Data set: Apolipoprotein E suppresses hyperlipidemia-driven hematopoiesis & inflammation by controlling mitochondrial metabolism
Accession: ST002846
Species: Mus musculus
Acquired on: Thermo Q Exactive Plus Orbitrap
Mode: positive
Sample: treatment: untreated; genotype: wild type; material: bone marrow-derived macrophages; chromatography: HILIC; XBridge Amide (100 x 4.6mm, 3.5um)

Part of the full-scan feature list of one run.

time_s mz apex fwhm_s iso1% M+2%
185 311.2208 6.0e5 8 - -
185 372.3107 5.6e5 12 - -
185 403.3051 5.1e5 7 - -
185 98.3202 4.9e5 7 - -
185 408.3312 4.7e5 8 - -
185 299.2581 4.5e5 8 - -
185 730.5658 4.3e5 8 - -
185 281.2475 4.3e5 8 - -
185 515.3924 4.3e5 7 - -
185 394.3163 4.1e5 10 - -
185 369.2994 3.7e5 13 - -
185 358.2585 3.0e5 8 - -
185 390.2858 2.5e5 8 - -
187 356.2791 1.6e6 10 - -
187 458.3474 1.6e6 8 - -
187 387.2716 1.3e6 8 - -
187 403.2451 1.2e6 8 - -
187 401.2667 1.2e6 5 - -
187 333.2999 1.1e6 10 - -
187 501.3764 1.0e6 7 - -
187 385.2929 1.0e6 8 - -
187 348.3105 1.0e6 8 - -
187 322.2587 1.0e6 10 - -
187 405.2624 1.0e6 17 - -
187 357.2398 1.0e6 10 - -
187 355.2827 8.5e5 12 - -
187 642.5144 8.0e5 10 - -
187 314.2324 7.7e5 12 - -
187 341.2668 7.3e5 12 - -
187 377.3258 6.9e5 7 - -
187 387.2511 5.9e5 11 - -
187 599.3902 5.8e5 7 - -
187 452.3586 5.7e5 7 - -
187 237.1850 5.6e5 8 - -
187 347.1850 5.5e5 7 - -
187 267.2319 5.5e5 8 - -
187 223.1693 4.9e5 20 - -
187 298.2377 4.8e5 7 - -
187 707.4685 4.2e5 7 - -
187 392.3372 3.2e5 12 - -
189 605.4023 1.6e6 8 - -
189 502.3740 1.6e6 10 - -
189 473.3448 1.4e6 8 - -
189 253.2164 1.3e6 10 - -
189 271.2269 1.1e6 10 - -
189 294.1549 8.3e5 8 - -
189 295.1540 8.3e5 7 - -
189 330.2637 8.3e5 16 - -
189 431.2770 8.1e5 7 - -
189 567.3291 7.7e5 7 - -
189 329.2087 6.9e5 15 - -
189 288.2534 5.9e5 7 - -
189 395.2426 5.9e5 7 - -
189 283.1902 5.5e5 16 - -
189 496.3846 5.0e5 7 - -
189 330.2272 5.0e5 15 - -
189 415.3030 5.0e5 7 - -
189 317.2320 3.3e5 13 - -
190 339.2892 1.6e6 10 - -
190 590.4265 1.6e6 8 - -
190 672.5252 1.5e6 8 36 -
190 286.2015 1.5e6 13 - -
190 198.1853 1.5e6 8 - -
190 649.4273 1.4e6 8 - -
190 364.3057 1.4e6 10 - -
190 303.2530 1.4e6 10 - -
190 357.3001 1.4e6 10 - -
190 415.2454 1.3e6 8 - -
190 575.4126 1.3e6 8 - -
190 517.3714 1.2e6 7 - -
190 453.1675 1.2e6 8 - -
190 227.1643 1.2e6 10 - -
190 475.3032 1.2e6 8 - -
190 319.2841 1.2e6 11 - -
190 230.1751 1.2e6 10 - -
190 308.2068 1.1e6 8 - -
190 693.4521 1.1e6 8 - -
190 321.2788 9.7e5 8 - -
190 277.1283 9.5e5 7 - -
190 426.3063 8.8e5 8 - -
190 191.1795 8.7e5 7 - -
190 316.2481 8.1e5 18 - -
190 384.2382 7.9e5 8 - -
190 473.2650 7.7e5 7 - -
190 257.2113 6.3e5 13 - -
190 395.2560 5.3e5 7 - -
190 737.4789 5.0e5 7 - -
190 270.2430 5.0e5 8 - -
190 379.2816 4.9e5 8 - -
190 401.2871 4.8e5 10 - -
190 318.2274 4.3e5 23 - -
190 774.5912 3.7e5 8 - -
190 366.2481 3.4e5 7 - -
192 285.0944 1.7e6 10 - -
192 289.2374 1.5e6 10 - -
192 242.2115 1.5e6 10 - -
192 634.4522 1.4e6 8 - -
192 505.3143 1.4e6 8 - -
192 277.2011 1.4e6 8 - -
192 272.1859 1.3e6 10 - -
